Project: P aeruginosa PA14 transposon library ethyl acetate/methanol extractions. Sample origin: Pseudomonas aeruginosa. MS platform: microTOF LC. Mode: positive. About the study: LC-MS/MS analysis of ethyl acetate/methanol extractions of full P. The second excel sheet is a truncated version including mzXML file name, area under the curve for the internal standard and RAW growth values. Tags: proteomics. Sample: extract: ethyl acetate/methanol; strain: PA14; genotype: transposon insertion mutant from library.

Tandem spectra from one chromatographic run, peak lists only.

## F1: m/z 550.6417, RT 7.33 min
++++ (60-100%): 298.350, 299.358. +++ (25-60%): 245.075, 161.028, 548.310, 362.140, 184.178, 324.169, 227.145. ++ (5-25%): 225.046, 508.449, 379.160.

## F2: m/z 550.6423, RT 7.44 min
++++ (60-100%): 550.639. ++ (5-25%): 298.370, 307.151, 169.044, 503.261.

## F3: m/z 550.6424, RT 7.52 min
++++ (60-100%): 550.635. ++ (5-25%): 298.351, 410.851, 256.257, 548.789, 315.099, 548.341, 547.379.

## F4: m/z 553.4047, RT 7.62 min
++++ (60-100%): 313.186, 550.633. +++ (25-60%): 551.639. ++ (5-25%): 314.188, 315.192, 553.403, 298.350, 263.207, 288.193, 299.355, 286.183. + (0-5%): 220.215, 377.833, 216.935.

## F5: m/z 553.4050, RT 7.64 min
++++ (60-100%): 313.184. +++ (25-60%): 550.633, 551.634, 314.187. ++ (5-25%): 315.190, 298.355, 263.204. + (0-5%): 551.427, 299.236.

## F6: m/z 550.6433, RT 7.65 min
++++ (60-100%): 313.187. ++ (5-25%): 263.200, 298.365, 262.260, 445.383, 312.183, 315.177, 268.166, 547.334, 422.887, 314.194, 506.352, 548.614, 483.299.

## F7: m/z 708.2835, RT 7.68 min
++++ (60-100%): 667.247. +++ (25-60%): 669.239, 668.257. ++ (5-25%): 651.215, 685.259, 333.060, 635.191, 653.219, 405.014, 670.243, 671.233, 433.137, 652.230, 595.180, 317.042, 669.768, 299.033, 423.018, 345.061, 603.952, 533.219, 419.094, 555.136. + (0-5%): 363.050, 465.102, 301.036, 322.179, 417.125.

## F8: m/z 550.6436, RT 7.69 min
++++ (60-100%): 481.394, 404.350, 509.613, 548.368, 227.020, 288.279, 298.211, 298.338.

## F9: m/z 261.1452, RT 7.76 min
++++ (60-100%): 175.063. ++ (5-25%): 159.072, 146.065, 190.106, 147.065.

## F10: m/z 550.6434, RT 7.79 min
++++ (60-100%): 298.353. +++ (25-60%): 287.272, 90.982, 548.617, 257.226, 299.345. ++ (5-25%): 313.177, 191.180, 525.358.

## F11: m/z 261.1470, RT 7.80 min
++++ (60-100%): 175.063. ++ (5-25%): 160.074, 69.071, 159.067, 162.056, 146.065, 144.084, 133.056, 147.068, 216.119, 202.092.

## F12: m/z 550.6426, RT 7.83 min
++++ (60-100%): 550.638. ++ (5-25%): 299.356, 524.482, 525.358, 296.210, 544.373, 216.100, 236.205, 298.363.

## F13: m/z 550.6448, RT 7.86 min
++++ (60-100%): 550.637. ++ (5-25%): 298.349, 71.088, 290.196, 213.130, 465.251, 387.193.

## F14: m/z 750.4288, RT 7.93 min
++++ (60-100%): 709.389. +++ (25-60%): 711.391, 710.396. ++ (5-25%): 523.211, 615.501, 333.052, 705.514, 616.504, 441.289, 631.416, 291.207, 345.106, 695.157, 693.478, 695.378. + (0-5%): 632.474, 696.339, 712.401.

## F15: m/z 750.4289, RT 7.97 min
++++ (60-100%): 709.387. +++ (25-60%): 711.382, 710.387. ++ (5-25%): 712.391, 693.350, 387.192, 487.164. + (0-5%): 489.176, 653.314, 471.161, 343.237, 685.577, 315.073.

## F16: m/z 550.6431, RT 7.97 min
++++ (60-100%): 298.337. +++ (25-60%): 299.351, 547.499.

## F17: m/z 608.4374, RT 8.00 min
++++ (60-100%): 605.107, 300.061, 590.567, 269.973, 372.189. +++ (25-60%): 606.448, 605.466.

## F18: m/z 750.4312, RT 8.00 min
++++ (60-100%): 709.385. +++ (25-60%): 710.383, 711.389. ++ (5-25%): 712.391, 693.370, 645.864, 269.105, 694.351, 631.437, 488.198, 617.575, 655.336, 162.136, 637.307, 654.321, 334.065, 615.482, 441.300.

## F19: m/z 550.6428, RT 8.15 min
++++ (60-100%): 327.202, 114.081, 298.338, 507.394. +++ (25-60%): 515.713.

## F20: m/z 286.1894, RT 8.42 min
++++ (60-100%): 186.056. +++ (25-60%): 175.065, 146.063, 187.049, 147.068. ++ (5-25%): 202.090, 184.083, 215.124, 198.096, 161.050, 119.070, 159.072, 165.981, 172.071, 240.246, 174.050, 188.080, 230.129, 201.085, 284.328.

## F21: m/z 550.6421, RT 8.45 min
++++ (60-100%): 298.349. +++ (25-60%): 296.318, 174.943. ++ (5-25%): 276.940, 510.443, 215.181, 263.115, 406.387, 299.354, 503.412, 511.372.

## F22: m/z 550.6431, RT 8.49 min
++++ (60-100%): 298.344. +++ (25-60%): 299.354, 156.943, 296.323, 507.410, 284.156. ++ (5-25%): 376.392, 277.916, 329.130, 431.419, 275.181, 508.442.

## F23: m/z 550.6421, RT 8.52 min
++++ (60-100%): 298.349, 511.407. +++ (25-60%): 150.135, 289.185, 503.415, 221.121, 300.955, 381.156, 296.340, 299.343.

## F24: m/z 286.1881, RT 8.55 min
++++ (60-100%): 186.057, 175.063. +++ (25-60%): 188.071, 187.059. ++ (5-25%): 189.078, 146.064, 284.331, 170.096, 190.079, 200.074, 147.072, 201.086, 184.990, 254.136, 230.905, 176.075, 202.086.
